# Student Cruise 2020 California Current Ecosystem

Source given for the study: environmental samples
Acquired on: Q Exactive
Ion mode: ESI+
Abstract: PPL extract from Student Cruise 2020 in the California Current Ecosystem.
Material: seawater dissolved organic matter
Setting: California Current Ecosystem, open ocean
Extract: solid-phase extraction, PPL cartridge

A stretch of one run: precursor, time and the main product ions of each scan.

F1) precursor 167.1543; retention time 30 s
ProductMz,I
84.9603,100.0
167.1544,87.6
102.9708,26.3
120.9811,15.4
143.9970,5.5
125.9868,3.0
125.0712,2.8
139.1230,2.8
107.0859,1.8
121.1014,1.4
138.9916,1.3
84.0450,1.0

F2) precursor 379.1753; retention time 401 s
ProductMz,I
379.1728,100.0
361.1632,71.1
315.1592,55.9
362.1636,53.7
344.1570,37.7
301.1438,37.2
297.1488,37.0
343.1537,36.8
333.1708,31.6
199.1118,29.6
171.1169,29.4
255.1383,29.4
187.1117,28.7
269.1536,28.5
107.0861,28.3
123.0808,27.8
133.1012,27.2
145.1012,26.9
343.1906,26.7
213.1273,26.7
161.0965,26.4
227.1428,25.7

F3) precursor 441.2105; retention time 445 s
ProductMz,I
441.2050,100.0
406.1953,15.0
123.0809,11.2
392.1776,10.9
133.1012,9.8
424.2023,9.6
107.0859,8.6
346.1733,7.8
81.0705,7.6
95.0862,6.8
157.1022,6.8
119.0859,6.7
93.0706,6.4
388.1813,6.4
147.0804,6.3
109.1014,6.2
109.0651,6.1
360.1880,6.1
191.1060,5.9
177.0913,5.9
97.0653,5.9
342.1785,5.8

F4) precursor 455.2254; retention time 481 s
ProductMz,I
455.2209,100.0
420.2103,15.1
107.0861,14.9
438.1833,12.6
119.0856,11.4
402.1996,11.3
109.1017,10.5
173.0969,10.5
388.1870,10.0
95.0497,9.8
121.1016,9.7
177.0921,9.7
171.1167,9.6
145.1017,9.1
133.1013,8.7
255.1378,8.7
185.0958,8.3
163.0758,8.2
360.1885,8.2
356.1933,8.1
81.0705,8.0
95.0860,7.8

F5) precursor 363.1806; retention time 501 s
ProductMz,I
363.1781,100.0
345.1702,44.3
299.1648,30.9
345.2077,29.8
257.1541,27.7
285.1491,26.2
331.1543,23.2
346.1714,22.6
327.1595,22.5
317.1758,21.4
107.0857,21.4
225.1283,21.2
211.1472,20.3
328.1621,20.2
159.1172,20.1
303.1598,19.2
327.1964,18.8
267.1385,17.6
197.1332,17.4
239.1436,16.9
187.1123,16.9
145.1017,16.7

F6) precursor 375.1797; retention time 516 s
ProductMz,I
375.1782,100.0
357.2063,22.4
357.1685,21.4
315.1592,21.3
343.1542,18.6
269.1540,17.0
197.1331,16.4
107.0859,16.3
339.1974,15.8
297.1487,14.5
311.2014,13.7
185.1331,13.4
171.1169,13.1
339.1587,12.6
133.1013,12.4
119.0860,12.4
209.1333,12.3
157.1016,11.8
143.0857,11.7
121.1016,11.7
161.1324,11.5
283.1695,11.4

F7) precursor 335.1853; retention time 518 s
ProductMz,I
335.1805,100.0
317.1746,70.6
318.1775,63.3
257.1538,50.7
233.1171,48.9
271.1696,45.8
289.1796,37.8
303.1599,37.6
159.1171,36.8
157.1014,36.3
171.1165,36.2
187.1123,34.9
229.1593,32.8
173.1325,31.1
95.0862,30.7
107.0860,30.7
275.1650,29.5
133.1014,29.2
201.1275,27.9
243.1379,27.5
215.1432,27.1
145.1016,26.8

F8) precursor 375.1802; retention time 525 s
ProductMz,I
375.1781,100.0
357.2057,27.8
297.1485,17.6
315.1591,16.9
357.1683,16.6
311.2009,15.0
339.1962,14.2
95.0861,14.2
269.1538,13.8
343.1550,13.5
223.1486,13.4
157.1013,12.7
255.1376,11.5
297.1852,11.5
107.0862,11.4
121.1014,11.1
177.0910,11.1
211.1117,10.8
135.0805,10.8
105.0702,10.6
227.1432,10.4
119.0859,10.3

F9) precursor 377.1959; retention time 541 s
ProductMz,I
377.1940,100.0
359.1841,47.9
299.1644,29.0
345.1700,26.0
159.1173,24.9
145.1012,24.7
317.1753,23.4
341.1742,23.0
121.1013,22.8
157.1012,22.4
107.0859,21.4
331.1899,20.7
285.1477,20.7
211.1480,20.4
133.1013,20.4
257.1542,20.3
313.1799,19.8
95.0862,19.8
123.0806,19.2
161.0965,18.8
327.1583,18.6
225.1272,18.4

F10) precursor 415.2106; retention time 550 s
ProductMz,I
415.2122,100.0
397.1956,19.3
119.0859,14.0
369.2046,13.8
171.1172,11.8
93.0703,11.4
107.0863,10.8
137.0964,10.3
105.0700,9.7
157.1013,9.4
81.0705,9.1
267.1389,9.0
159.1169,8.8
355.1917,8.7
173.0963,8.3
295.1692,8.2
151.0759,8.2
121.1013,7.9
109.1016,7.7
97.0652,7.5
397.2447,7.5
211.1126,7.5

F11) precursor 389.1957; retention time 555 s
ProductMz,I
389.1930,100.0
371.1847,21.8
269.1542,15.7
371.2229,15.1
171.1173,13.9
357.1691,13.8
329.1764,13.7
121.1015,13.5
311.1656,13.4
107.0861,12.7
133.1017,12.5
237.1280,12.5
343.1920,12.3
283.1703,12.0
183.1175,12.0
241.1227,11.9
145.1014,11.7
95.0863,11.5
339.1588,11.5
119.0863,11.4
109.1016,11.1
297.1480,10.9

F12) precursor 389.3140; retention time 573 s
ProductMz,I
389.3123,100.0
333.1359,36.7
357.1676,23.8
329.1745,21.0
371.1852,20.7
95.0860,19.8
121.1016,19.4
371.2219,19.3
283.1695,18.5
93.0705,17.1
297.1482,16.7
339.1601,16.6
119.0859,16.2
109.1015,15.6
213.1276,15.5
183.1173,15.5
107.0862,15.2
133.1013,14.7
145.1011,14.7
195.1175,14.0
201.1285,13.9
157.1012,13.8

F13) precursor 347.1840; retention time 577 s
ProductMz,I
347.1836,100.0
329.2060,14.6
329.1743,13.8
157.1011,10.7
317.2106,10.6
269.1542,10.3
315.1593,10.0
213.1274,9.1
133.1014,8.7
107.0859,8.7
301.1804,8.7
135.0805,8.7
287.1646,8.7
119.0859,8.6
185.1324,8.6
199.1117,8.2
95.0860,8.2
171.1172,8.1
227.1434,8.0
145.1011,7.7
81.0705,7.7
165.0910,7.2

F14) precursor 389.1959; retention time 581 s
ProductMz,I
389.1923,100.0
187.1118,41.1
95.0861,26.8
311.1637,26.5
269.1544,24.8
297.1488,23.1
371.2224,22.3
119.0859,21.9
283.1697,21.4
107.0860,21.0
325.2164,20.3
329.1742,20.2
357.1699,19.0
209.1325,18.9
311.1996,18.6
171.1171,18.4
183.1173,17.9
371.1839,17.2
159.1171,17.1
197.1330,16.9
223.1487,16.9
157.1012,16.8

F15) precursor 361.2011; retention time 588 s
ProductMz,I
361.1998,100.0
283.1696,48.3
301.1798,41.9
329.1753,41.5
231.1378,40.1
343.1900,36.0
311.1648,34.4
171.1167,32.5
133.1012,31.4
269.1537,30.9
95.0860,30.8
119.0860,28.0
145.1014,25.9
255.1380,25.7
343.2266,24.5
121.1015,24.1
237.1641,24.0
223.1488,23.6
93.0705,23.6
105.0703,23.4
197.1323,23.3
159.1170,22.8

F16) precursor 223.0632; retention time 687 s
ProductMz,I
223.0639,100.0
149.0234,63.1
99.7032,28.2
140.4472,23.7
186.4169,23.0

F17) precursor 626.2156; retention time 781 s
ProductMz,I
355.0701,100.0
91.0579,69.8
299.0617,68.4
285.0097,54.2
223.0637,43.7
225.0430,40.1
359.0284,37.6
371.1012,23.2
268.9781,15.6
429.0887,13.3
281.0510,11.5
373.0808,11.1
303.0208,11.0
167.0554,10.9
227.0221,9.8
149.0449,7.7
283.0308,7.0
297.0824,4.8
342.9966,3.7
341.0180,3.1
75.0267,3.0
266.9989,2.9
